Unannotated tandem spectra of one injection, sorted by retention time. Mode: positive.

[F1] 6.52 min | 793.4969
85.101:45
150.000:38
153.091:38
157.102:41
184.075:57
208.896:41
213.112:38
302.101:45
312.290:39
335.848:41
337.106:57
340.300:51
406.710:38
502.078:39
529.016:41
537.506:42
689.454:74
705.447:38
748.486:41
789.537:99
790.514:44
793.494:999

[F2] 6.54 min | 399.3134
85.025:108
183.059:58
190.968:69
199.157:37
206.899:55
211.923:53
226.942:46
227.215:53
228.917:67
231.064:62
256.175:42
280.294:53
285.164:44
301.894:48
302.918:48
310.017:44
329.154:44
350.090:74
355.163:44
387.016:44
397.255:44
399.313:999

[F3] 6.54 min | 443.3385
88.047:60
95.091:62
111.080:69
116.001:67
123.119:58
135.122:130
149.134:62
154.943:67
159.120:53
163.152:58
189.089:81
215.187:62
235.206:67
241.160:74
242.930:86
247.208:88
268.259:55
332.229:76
339.210:86
384.233:60
423.370:55
443.338:999

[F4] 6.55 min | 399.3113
85.028:93
101.100:61
127.115:40
149.066:52
162.135:52
163.083:38
169.123:54
215.033:38
219.094:54
232.936:38
250.055:38
255.089:31
272.017:35
326.949:42
329.937:49
334.762:54
341.279:42
359.064:35
375.226:47
379.249:37
382.206:35
399.314:999

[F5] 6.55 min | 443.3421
113.096:55
118.921:45
160.123:45
165.094:101
241.200:49
268.286:47
274.951:62
277.073:58
287.247:101
296.952:62
297.241:74
299.256:53
359.218:53
368.282:55
383.286:66
387.198:45
393.355:55
423.370:72
424.335:45
441.316:47
441.365:119
443.340:999

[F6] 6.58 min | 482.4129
85.105:93
86.095:128
102.061:93
104.109:358
125.001:625
177.089:131
181.029:118
184.077:185
190.966:96
239.153:96
241.119:118
283.167:112
299.266:140
339.302:109
341.306:144
404.295:96
465.310:118
465.374:198
466.394:112
480.235:175
480.347:999
482.415:175

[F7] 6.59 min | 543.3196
90.061:72
104.992:81
162.121:168
175.132:90
184.070:72
215.095:87
272.982:114
326.945:75
364.076:72
420.784:66
422.289:78
428.979:66
461.298:75
475.334:72
486.294:75
497.317:129
498.311:96
523.291:69
523.370:72
540.537:99
540.827:81
543.312:999

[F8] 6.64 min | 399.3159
85.033:26
134.049:31
179.097:29
183.122:21
187.161:41
198.019:22
221.057:24
227.101:29
241.072:36
262.918:24
303.160:19
304.143:24
307.157:21
315.071:18
315.171:31
361.284:25
371.088:21
380.271:21
385.286:24
397.182:40
397.302:26
399.311:999

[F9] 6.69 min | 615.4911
87.048:603
107.089:562
165.167:583
172.023:791
177.128:999
181.107:500
193.122:520
219.173:541
243.945:707
244.211:562
254.143:603
254.940:562
264.934:479
267.895:520
270.319:458
278.050:666
313.958:749
339.288:500
415.255:729
498.163:458
552.080:687
615.485:874

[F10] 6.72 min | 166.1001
84.045:58
84.959:50
102.974:46
107.057:41
124.088:387
125.088:130
126.059:65
148.086:84
151.013:58
161.011:43
166.099:999

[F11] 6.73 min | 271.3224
86.106:185
190.018:235
192.046:252
209.116:143
212.998:235
221.029:176
230.145:999
256.145:227
256.271:143
269.797:336
271.323:965

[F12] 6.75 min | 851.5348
88.048:54
163.150:62
180.065:50
184.082:110
203.138:52
244.885:46
290.044:72
347.268:52
367.342:81
378.267:60
402.816:48
449.326:54
494.258:46
575.390:48
675.898:46
747.491:50
790.596:56
800.160:48
805.532:87
806.521:95
847.590:104
851.542:999

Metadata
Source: Homo sapiens
MS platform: impact
Preparation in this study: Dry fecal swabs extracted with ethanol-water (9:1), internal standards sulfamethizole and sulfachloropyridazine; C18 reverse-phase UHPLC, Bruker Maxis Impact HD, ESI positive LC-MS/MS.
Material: feces
Time: day 24
Method: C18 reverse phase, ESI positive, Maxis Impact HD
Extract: ethanol-water (9:1)
Clinical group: healthy
Title: Malawi Legume Study
MassIVE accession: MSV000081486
